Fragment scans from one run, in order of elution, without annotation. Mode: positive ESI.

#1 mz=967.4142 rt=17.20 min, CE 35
278.724 [37]
866.292 [100]
923.944 [22]
931.756 [63]

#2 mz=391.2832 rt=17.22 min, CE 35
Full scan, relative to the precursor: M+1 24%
148.900 [100]
149.971 [60]
166.939 [34]
167.899 [33]
227.116 [20]
278.864 [41]
279.954 [46]
313.145 [13]
347.178 [29]
369.022 [15]

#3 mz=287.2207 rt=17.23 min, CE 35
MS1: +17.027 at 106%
99.898 [9]
119.020 [12]
143.123 [16]
189.115 [20]
199.062 [34]
225.012 [26]
245.948 [9]
269.219 [100]

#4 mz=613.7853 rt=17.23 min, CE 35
296.994 [50]
356.169 [57]
358.196 [32]
415.479 [64]
440.233 [45]
455.298 [40]
521.817 [76]
577.688 [41]
592.406 [100]
595.497 [41]

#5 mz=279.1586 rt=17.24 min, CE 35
148.971 [19]
152.096 [5]
155.135 [3]
166.943 [19]
187.216 [3]
204.231 [6]
204.889 [100]
221.112 [3]
233.199 [3]
261.133 [14]

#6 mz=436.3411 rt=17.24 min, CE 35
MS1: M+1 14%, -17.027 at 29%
259.135 [2]
279.030 [4]
322.222 [7]
346.804 [5]
354.385 [2]
381.658 [3]
391.121 [100]
412.296 [3]
419.072 [7]
426.360 [5]

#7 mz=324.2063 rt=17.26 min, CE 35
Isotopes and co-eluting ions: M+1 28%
212.172 [3]
268.166 [100]

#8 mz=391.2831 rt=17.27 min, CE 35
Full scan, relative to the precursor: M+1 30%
113.849 [10]
148.862 [100]
150.019 [58]
166.990 [22]
167.930 [48]
260.819 [11]
280.125 [44]
346.886 [14]
350.946 [25]
375.096 [37]

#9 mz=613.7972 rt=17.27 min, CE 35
355.285 [43]
415.342 [42]
455.087 [48]
536.414 [57]
538.377 [36]
546.904 [71]
567.723 [58]
568.508 [58]
580.649 [56]
595.357 [100]

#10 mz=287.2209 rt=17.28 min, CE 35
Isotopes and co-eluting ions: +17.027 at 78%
163.132 [11]
187.038 [15]
201.044 [7]
215.092 [7]
223.008 [11]
225.011 [20]
245.964 [10]
266.264 [10]
269.083 [100]
278.045 [13]

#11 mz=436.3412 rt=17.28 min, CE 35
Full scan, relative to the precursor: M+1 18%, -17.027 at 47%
214.268 [3]
279.324 [5]
303.230 [3]
381.233 [6]
390.152 [6]
391.109 [100]
394.937 [4]
399.914 [10]

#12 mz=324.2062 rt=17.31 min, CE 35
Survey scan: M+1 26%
212.120 [3]
268.187 [100]

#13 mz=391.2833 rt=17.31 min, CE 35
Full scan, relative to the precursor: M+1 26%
149.096 [100]
149.913 [65]
166.907 [53]
279.029 [38]
279.927 [26]
350.943 [5]
361.229 [6]
374.104 [24]

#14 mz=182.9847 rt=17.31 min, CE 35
141.848 [100]
159.781 [2]

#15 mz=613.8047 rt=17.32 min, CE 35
284.253 [27]
502.299 [9]
605.085 [100]

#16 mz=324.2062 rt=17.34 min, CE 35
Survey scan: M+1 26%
212.019 [3]
268.225 [100]

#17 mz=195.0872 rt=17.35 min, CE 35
88.878 [7]
109.988 [9]
133.029 [24]
138.077 [100]
150.885 [8]
153.983 [6]
176.880 [4]

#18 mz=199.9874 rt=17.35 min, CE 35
100.035 [3]
158.925 [100]
182.041 [3]

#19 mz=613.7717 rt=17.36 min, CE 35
354.869 [8]
356.052 [100]
358.148 [12]
496.507 [18]
516.660 [17]
586.081 [21]
604.737 [24]
605.577 [9]

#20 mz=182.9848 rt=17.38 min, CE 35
141.825 [100]

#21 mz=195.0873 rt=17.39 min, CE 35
88.928 [9]
106.968 [2]
132.941 [12]
137.967 [100]
150.955 [4]
153.925 [5]
177.004 [10]

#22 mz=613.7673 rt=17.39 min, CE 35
224.009 [10]
305.375 [13]
338.950 [35]
379.059 [16]
396.969 [20]
482.867 [54]
554.882 [31]
596.193 [100]

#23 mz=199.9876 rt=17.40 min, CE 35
158.871 [100]
181.822 [4]

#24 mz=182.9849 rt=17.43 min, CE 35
141.913 [100]
159.779 [2]

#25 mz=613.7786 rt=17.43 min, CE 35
309.052 [52]
371.101 [26]
415.088 [57]
547.177 [97]
566.869 [50]
567.588 [30]
585.766 [100]
595.366 [36]

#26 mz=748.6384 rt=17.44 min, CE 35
400.277 [33]
635.801 [100]
672.115 [15]
704.544 [15]
719.411 [100]

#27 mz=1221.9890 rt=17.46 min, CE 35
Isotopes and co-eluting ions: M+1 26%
469.749 [12]
778.075 [24]
878.202 [17]
879.073 [9]
890.325 [34]
978.161 [16]
979.272 [15]
990.074 [58]
1090.088 [100]
1091.269 [18]

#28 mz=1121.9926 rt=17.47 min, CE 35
678.031 [5]
778.188 [11]
790.172 [3]
877.993 [25]
879.225 [8]
890.019 [16]
950.331 [3]
970.349 [7]
990.035 [100]
991.137 [24]

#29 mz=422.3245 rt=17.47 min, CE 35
261.125 [15]
366.909 [21]
377.266 [12]
380.791 [7]
390.937 [100]
405.162 [14]
407.943 [19]
413.833 [5]

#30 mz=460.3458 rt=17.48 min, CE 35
310.381 [43]
400.859 [28]
411.919 [24]
419.157 [100]
424.860 [18]
432.832 [41]
435.814 [39]
440.491 [9]
442.650 [73]
443.365 [79]

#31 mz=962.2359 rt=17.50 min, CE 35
302.474 [59]
915.579 [100]

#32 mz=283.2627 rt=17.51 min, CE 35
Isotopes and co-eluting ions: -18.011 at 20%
120.978 [13]
133.057 [12]
135.053 [8]
149.048 [12]
177.121 [16]
241.292 [23]
242.006 [11]
247.248 [43]
265.174 [100]
267.190 [11]

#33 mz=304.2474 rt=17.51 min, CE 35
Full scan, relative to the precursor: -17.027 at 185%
199.171 [6]
223.043 [8]
258.905 [64]
262.896 [61]
263.987 [6]
273.311 [5]
281.024 [21]
283.093 [5]
285.720 [12]
286.804 [100]

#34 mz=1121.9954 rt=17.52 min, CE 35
381.150 [4]
666.948 [9]
766.947 [6]
777.947 [22]
878.094 [17]
879.164 [13]
890.208 [24]
891.159 [11]
990.161 [100]
991.195 [9]

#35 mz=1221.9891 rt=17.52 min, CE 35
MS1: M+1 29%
766.295 [7]
778.056 [7]
779.128 [7]
878.128 [31]
890.077 [20]
978.087 [6]
990.220 [51]
991.166 [8]
1090.023 [100]
1090.981 [12]

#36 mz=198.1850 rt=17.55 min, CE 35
68.985 [29]
82.990 [100]
95.029 [32]
96.880 [67]
106.980 [35]
109.015 [34]
110.885 [40]
121.036 [35]
157.002 [64]
180.006 [58]

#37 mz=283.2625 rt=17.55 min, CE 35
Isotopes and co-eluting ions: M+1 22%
89.043 [5]
94.887 [5]
110.948 [4]
133.051 [7]
135.116 [12]
149.190 [5]
241.188 [9]
241.999 [14]
265.290 [100]
267.126 [5]

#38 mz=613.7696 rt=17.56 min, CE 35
353.013 [36]
356.765 [46]
567.947 [27]
571.122 [35]
577.054 [75]
580.439 [83]
585.806 [15]
597.899 [100]

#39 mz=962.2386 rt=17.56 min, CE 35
559.811 [100]
895.555 [89]
916.773 [81]
944.786 [62]

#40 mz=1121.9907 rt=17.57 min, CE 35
532.197 [7]
654.992 [12]
666.064 [21]
678.222 [13]
779.067 [8]
878.078 [71]
879.220 [13]
890.193 [69]
990.106 [100]
991.099 [38]

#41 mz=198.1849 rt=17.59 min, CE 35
83.012 [76]
92.917 [42]
97.012 [100]
107.018 [54]
113.910 [44]
120.932 [65]
128.091 [37]
135.122 [38]
156.963 [52]
180.069 [60]

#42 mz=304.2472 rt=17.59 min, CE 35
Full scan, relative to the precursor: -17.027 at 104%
169.855 [12]
183.041 [7]
259.010 [28]
263.110 [37]
263.913 [18]
280.814 [46]
286.072 [56]
286.906 [100]

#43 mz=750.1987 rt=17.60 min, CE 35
669.799 [100]

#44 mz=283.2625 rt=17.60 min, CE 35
93.008 [6]
123.030 [8]
129.158 [9]
135.140 [12]
213.166 [16]
239.283 [5]
247.285 [34]
260.175 [5]
265.157 [100]
267.070 [11]

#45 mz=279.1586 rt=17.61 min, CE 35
148.986 [20]
167.049 [11]
201.116 [9]
204.936 [100]
233.084 [8]
237.909 [7]
243.222 [9]
251.065 [4]
261.154 [14]
262.224 [4]

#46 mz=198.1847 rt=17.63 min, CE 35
83.062 [49]
92.982 [23]
95.088 [36]
96.867 [67]
107.096 [23]
111.143 [54]
120.924 [42]
156.839 [100]
180.234 [44]
181.141 [26]

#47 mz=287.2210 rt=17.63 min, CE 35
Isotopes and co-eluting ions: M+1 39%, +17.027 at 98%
159.033 [7]
162.964 [7]
199.110 [5]
214.076 [10]
222.974 [22]
224.904 [15]
231.280 [8]
246.269 [6]
256.959 [11]
269.157 [100]

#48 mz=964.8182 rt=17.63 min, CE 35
286.856 [86]
541.947 [27]
771.130 [100]
884.486 [55]
893.654 [62]
900.583 [31]
937.363 [38]
950.277 [80]

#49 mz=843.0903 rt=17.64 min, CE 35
264.000 [12]
287.215 [14]
412.749 [12]
710.892 [100]
713.812 [15]
790.959 [92]

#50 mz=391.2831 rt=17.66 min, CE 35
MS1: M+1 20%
148.923 [100]
150.060 [41]
167.065 [33]
167.977 [17]
216.979 [8]
279.161 [29]
280.079 [14]
369.028 [9]
374.311 [14]
375.274 [11]

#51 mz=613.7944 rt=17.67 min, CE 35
473.127 [20]
522.282 [15]
563.702 [53]
566.827 [25]
568.141 [19]
571.436 [12]
582.565 [14]
595.150 [34]
596.592 [100]

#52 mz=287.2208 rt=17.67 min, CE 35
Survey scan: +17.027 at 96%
174.979 [24]
189.152 [18]
199.098 [26]
212.968 [21]
223.135 [26]
227.281 [27]
245.895 [37]
247.098 [19]
259.146 [25]
269.243 [100]

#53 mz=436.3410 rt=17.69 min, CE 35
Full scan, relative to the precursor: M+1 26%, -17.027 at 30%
166.934 [3]
223.000 [2]
235.259 [10]
279.173 [8]
309.202 [2]
319.103 [2]
390.975 [100]
413.330 [4]
417.802 [7]
418.808 [21]

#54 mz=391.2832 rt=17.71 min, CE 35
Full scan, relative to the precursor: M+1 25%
148.995 [100]
149.982 [14]
167.081 [13]
279.061 [36]
280.194 [50]
333.036 [8]
351.140 [11]
363.155 [20]
364.244 [10]
373.809 [14]

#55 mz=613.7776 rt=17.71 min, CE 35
201.002 [32]
265.895 [28]
358.715 [84]
558.156 [64]
568.619 [22]
582.180 [39]
601.758 [100]

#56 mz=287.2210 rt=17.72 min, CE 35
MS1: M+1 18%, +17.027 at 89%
92.958 [8]
136.988 [11]
158.929 [15]
222.878 [12]
225.124 [40]
244.955 [13]
245.975 [29]
259.290 [13]
269.117 [100]
270.013 [8]

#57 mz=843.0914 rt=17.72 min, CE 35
389.727 [38]
742.313 [88]
796.759 [100]
804.971 [67]

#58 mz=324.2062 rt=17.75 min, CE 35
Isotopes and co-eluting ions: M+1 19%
212.180 [3]
268.172 [100]

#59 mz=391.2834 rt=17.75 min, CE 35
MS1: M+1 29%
120.967 [10]
148.976 [100]
150.143 [23]
167.058 [53]
167.985 [11]
258.117 [7]
278.849 [14]
279.980 [55]
332.086 [6]
351.052 [24]

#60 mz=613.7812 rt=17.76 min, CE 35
357.247 [23]
455.182 [67]
487.092 [61]
507.761 [27]
511.178 [35]
523.960 [41]
532.374 [15]
592.701 [79]
595.282 [57]
605.336 [100]

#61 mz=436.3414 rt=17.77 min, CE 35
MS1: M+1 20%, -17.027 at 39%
239.277 [4]
347.751 [7]
352.331 [8]
390.942 [100]
412.940 [2]
417.990 [4]
419.150 [2]

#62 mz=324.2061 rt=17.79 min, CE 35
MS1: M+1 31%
212.018 [2]
268.163 [100]

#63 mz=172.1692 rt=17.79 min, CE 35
89.077 [4]
112.841 [9]
125.875 [2]
130.892 [100]
148.917 [5]
154.134 [46]
155.119 [3]

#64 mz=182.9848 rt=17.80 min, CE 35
141.861 [100]
159.739 [3]

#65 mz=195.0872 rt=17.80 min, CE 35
88.982 [8]
132.963 [12]
137.954 [100]
151.111 [4]
153.992 [3]
177.096 [8]

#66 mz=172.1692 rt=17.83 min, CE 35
89.056 [3]
125.868 [9]
130.932 [100]
144.064 [3]
149.102 [7]
153.885 [30]
155.135 [9]

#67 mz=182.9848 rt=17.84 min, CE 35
141.854 [100]

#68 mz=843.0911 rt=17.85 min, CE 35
618.753 [32]
758.317 [100]
785.205 [94]
806.977 [70]

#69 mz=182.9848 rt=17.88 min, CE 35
141.827 [100]
159.801 [2]

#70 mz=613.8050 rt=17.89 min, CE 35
346.032 [10]
411.282 [33]
485.446 [25]
490.444 [29]
573.038 [28]
576.824 [43]
577.577 [24]
597.404 [100]

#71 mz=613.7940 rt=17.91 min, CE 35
222.112 [100]
397.123 [46]
420.282 [78]
455.169 [58]
457.999 [77]
568.889 [83]
594.963 [37]

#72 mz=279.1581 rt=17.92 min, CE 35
149.020 [8]
166.884 [28]
179.966 [2]
204.812 [100]
214.828 [4]
221.265 [6]
237.135 [6]
237.899 [2]
251.131 [3]
260.982 [33]

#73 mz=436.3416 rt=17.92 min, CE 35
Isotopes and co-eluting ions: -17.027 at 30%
259.311 [2]
279.281 [6]
323.028 [2]
325.166 [3]
359.801 [2]
362.651 [2]
391.019 [100]
395.099 [8]
419.221 [6]

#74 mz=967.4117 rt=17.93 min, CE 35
440.412 [100]
745.814 [28]

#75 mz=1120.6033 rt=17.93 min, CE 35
878.238 [66]
888.492 [33]
990.526 [26]
1081.507 [100]

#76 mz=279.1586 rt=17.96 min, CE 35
148.920 [18]
166.968 [33]
204.886 [100]
221.138 [5]
223.012 [4]
233.012 [4]
237.791 [5]
243.150 [3]
251.198 [6]
261.129 [27]

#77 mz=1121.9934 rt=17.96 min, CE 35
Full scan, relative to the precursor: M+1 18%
657.847 [7]
765.884 [10]
767.240 [13]
878.237 [24]
879.229 [31]
890.145 [28]
891.481 [8]
970.161 [9]
990.110 [100]
991.248 [20]

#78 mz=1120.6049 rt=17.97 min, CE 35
878.254 [71]
890.137 [100]
990.109 [65]

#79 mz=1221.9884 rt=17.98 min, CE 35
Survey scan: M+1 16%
646.316 [8]
766.062 [9]
777.997 [12]
878.193 [14]
879.183 [8]
978.120 [22]
990.149 [66]
991.394 [7]
1090.091 [100]
1091.018 [25]

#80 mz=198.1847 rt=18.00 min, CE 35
80.992 [28]
94.896 [29]
96.964 [100]
100.060 [34]
114.034 [40]
121.132 [49]
124.976 [38]
156.970 [68]
163.065 [31]
179.984 [38]

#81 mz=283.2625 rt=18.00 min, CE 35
109.060 [9]
121.045 [9]
135.170 [7]
149.043 [5]
150.891 [6]
177.007 [10]
241.991 [6]
247.288 [32]
265.227 [100]
267.307 [6]

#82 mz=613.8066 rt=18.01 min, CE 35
177.088 [15]
286.981 [19]
396.868 [39]
553.901 [61]
593.336 [100]
595.390 [61]

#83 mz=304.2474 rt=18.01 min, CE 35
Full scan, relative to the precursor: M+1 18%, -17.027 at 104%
244.273 [8]
246.076 [12]
258.821 [9]
262.976 [60]
263.865 [24]
268.190 [8]
276.300 [6]
281.050 [7]
283.216 [22]
286.857 [100]

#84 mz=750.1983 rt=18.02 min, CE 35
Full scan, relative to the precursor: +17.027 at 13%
701.596 [48]
707.571 [77]
736.295 [100]
740.462 [19]

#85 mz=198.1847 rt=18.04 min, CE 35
82.962 [68]
93.009 [50]
94.954 [23]
97.042 [60]
107.019 [38]
110.965 [29]
121.089 [40]
156.893 [100]
180.031 [38]
181.081 [20]

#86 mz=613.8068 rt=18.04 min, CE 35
298.752 [34]
309.316 [43]
311.360 [54]
509.034 [30]
525.200 [35]
567.726 [17]
595.381 [100]
605.391 [65]

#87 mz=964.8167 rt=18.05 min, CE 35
401.329 [77]
901.217 [71]
936.957 [100]

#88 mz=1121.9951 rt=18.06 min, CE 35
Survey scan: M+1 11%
678.185 [26]
778.224 [94]
790.206 [20]
870.319 [16]
878.122 [76]
890.026 [84]
891.168 [22]
989.455 [33]
990.117 [100]
990.946 [50]

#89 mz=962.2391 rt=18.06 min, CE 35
873.259 [65]
943.770 [100]

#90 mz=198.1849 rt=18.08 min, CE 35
94.958 [43]
96.927 [100]
99.907 [43]
107.092 [52]
111.074 [64]
114.055 [65]
120.974 [83]
128.094 [55]
156.988 [68]
179.935 [67]

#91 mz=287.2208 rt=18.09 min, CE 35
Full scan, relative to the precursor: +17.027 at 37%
175.042 [21]
199.037 [33]
223.206 [24]
241.093 [16]
242.008 [19]
245.180 [8]
246.082 [38]
246.927 [20]
256.775 [15]
269.181 [100]

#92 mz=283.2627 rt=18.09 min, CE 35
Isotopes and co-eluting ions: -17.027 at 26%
120.930 [8]
134.918 [14]
176.996 [8]
213.171 [16]
227.192 [15]
241.092 [10]
242.005 [13]
247.209 [34]
265.126 [100]
267.045 [9]

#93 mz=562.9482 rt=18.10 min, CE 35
428.961 [71]
493.251 [16]
503.330 [21]
516.134 [33]
532.684 [94]
535.364 [34]
536.162 [69]
541.404 [27]
545.108 [100]
553.052 [47]

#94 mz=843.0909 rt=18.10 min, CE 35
778.889 [67]
798.690 [100]
824.747 [24]

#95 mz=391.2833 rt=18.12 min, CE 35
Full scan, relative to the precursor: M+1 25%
148.860 [100]
150.015 [16]
175.153 [3]
278.929 [16]
279.987 [47]
294.338 [6]
333.154 [4]
334.228 [3]
374.437 [21]
375.366 [6]

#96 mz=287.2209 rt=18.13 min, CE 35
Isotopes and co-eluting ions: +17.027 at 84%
145.085 [12]
163.172 [10]
187.060 [11]
222.945 [20]
225.043 [35]
241.282 [11]
245.240 [15]
249.112 [8]
264.008 [9]
269.129 [100]

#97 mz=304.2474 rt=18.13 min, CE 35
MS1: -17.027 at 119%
176.052 [5]
183.190 [5]
199.052 [6]
244.083 [4]
262.906 [77]
263.995 [24]
273.032 [9]
280.738 [6]
286.266 [46]
286.960 [100]

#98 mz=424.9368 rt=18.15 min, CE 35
217.051 [28]
348.899 [32]
359.993 [26]
379.207 [100]
383.872 [29]
388.662 [24]
396.727 [56]
398.183 [24]
406.718 [74]
407.399 [82]

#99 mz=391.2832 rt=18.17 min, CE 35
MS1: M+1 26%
149.058 [100]
149.989 [96]
166.888 [69]
167.940 [25]
261.892 [37]
279.228 [39]
302.125 [58]
329.236 [21]
346.875 [20]
383.964 [20]

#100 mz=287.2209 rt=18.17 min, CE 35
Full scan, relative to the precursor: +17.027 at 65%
199.079 [19]
205.071 [12]
216.980 [18]
224.899 [26]
241.246 [12]
246.097 [21]
259.142 [16]
269.085 [100]
269.933 [17]
278.707 [27]

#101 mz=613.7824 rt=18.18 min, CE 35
315.369 [15]
349.240 [19]
394.174 [47]
413.324 [17]
473.263 [100]
486.148 [19]
553.023 [53]
572.605 [44]
596.537 [37]

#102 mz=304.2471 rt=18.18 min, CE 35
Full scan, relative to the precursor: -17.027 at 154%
199.102 [18]
257.814 [10]
259.012 [15]
262.832 [57]
263.788 [35]
281.025 [12]
285.004 [8]
285.942 [25]
286.787 [100]
295.080 [12]

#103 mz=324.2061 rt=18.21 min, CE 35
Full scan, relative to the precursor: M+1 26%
212.019 [2]
268.157 [100]

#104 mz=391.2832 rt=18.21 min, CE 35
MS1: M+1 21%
149.149 [15]
149.885 [26]
190.086 [18]
251.209 [16]
260.169 [29]
279.289 [33]
280.188 [100]
312.088 [12]
340.746 [15]
351.030 [16]

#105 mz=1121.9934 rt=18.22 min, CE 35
706.137 [8]
766.434 [11]
778.129 [33]
857.799 [7]
877.883 [23]
879.253 [8]
890.364 [29]
970.054 [12]
990.000 [100]
990.905 [21]

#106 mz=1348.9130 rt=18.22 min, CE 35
365.559 [100]

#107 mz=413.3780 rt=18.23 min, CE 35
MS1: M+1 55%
209.196 [11]
285.323 [7]
301.273 [17]
340.073 [16]
351.387 [10]
353.180 [13]
369.449 [15]
371.892 [9]
395.338 [100]
402.714 [19]

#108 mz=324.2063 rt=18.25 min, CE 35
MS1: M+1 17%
212.104 [2]
268.133 [100]

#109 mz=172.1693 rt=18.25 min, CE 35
70.081 [3]
89.079 [4]
113.049 [6]
125.959 [24]
136.890 [6]
148.869 [19]
151.015 [7]
153.990 [100]
155.165 [19]
162.812 [8]

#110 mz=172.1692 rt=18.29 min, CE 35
88.888 [3]
102.075 [3]
125.858 [9]
130.863 [100]
144.091 [3]
154.035 [32]

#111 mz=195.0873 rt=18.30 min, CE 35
88.887 [10]
132.987 [8]
138.011 [100]
151.069 [5]
153.849 [3]
176.901 [8]

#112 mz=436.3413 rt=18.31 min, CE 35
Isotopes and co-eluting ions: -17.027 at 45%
391.070 [100]
426.057 [8]
427.442 [15]

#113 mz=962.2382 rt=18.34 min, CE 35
388.800 [62]
500.036 [43]
531.634 [51]
536.682 [32]
726.039 [42]
904.571 [100]
935.674 [92]

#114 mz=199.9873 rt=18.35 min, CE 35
158.892 [100]
182.014 [4]
183.000 [3]

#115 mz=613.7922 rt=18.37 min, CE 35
221.093 [43]
257.129 [82]
393.797 [100]
415.413 [82]
446.074 [41]
485.258 [91]
564.549 [64]
572.409 [76]
585.934 [86]
595.965 [39]

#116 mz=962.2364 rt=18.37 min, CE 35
275.031 [8]
943.900 [100]

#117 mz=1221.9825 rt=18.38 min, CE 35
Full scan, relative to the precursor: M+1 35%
453.276 [8]
766.296 [11]
878.020 [23]
878.998 [17]
889.953 [18]
978.190 [24]
990.080 [68]
1090.079 [100]
1091.165 [33]
1189.084 [8]

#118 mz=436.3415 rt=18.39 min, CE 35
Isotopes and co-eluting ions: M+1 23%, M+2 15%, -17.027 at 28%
140.835 [4]
260.280 [8]
316.709 [4]
351.806 [6]
376.977 [6]
378.328 [3]
391.127 [100]
392.212 [10]
405.914 [5]
418.410 [9]

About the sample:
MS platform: LTQ-FT (Thermo Fisher Scientific)
Run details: blank injection
Data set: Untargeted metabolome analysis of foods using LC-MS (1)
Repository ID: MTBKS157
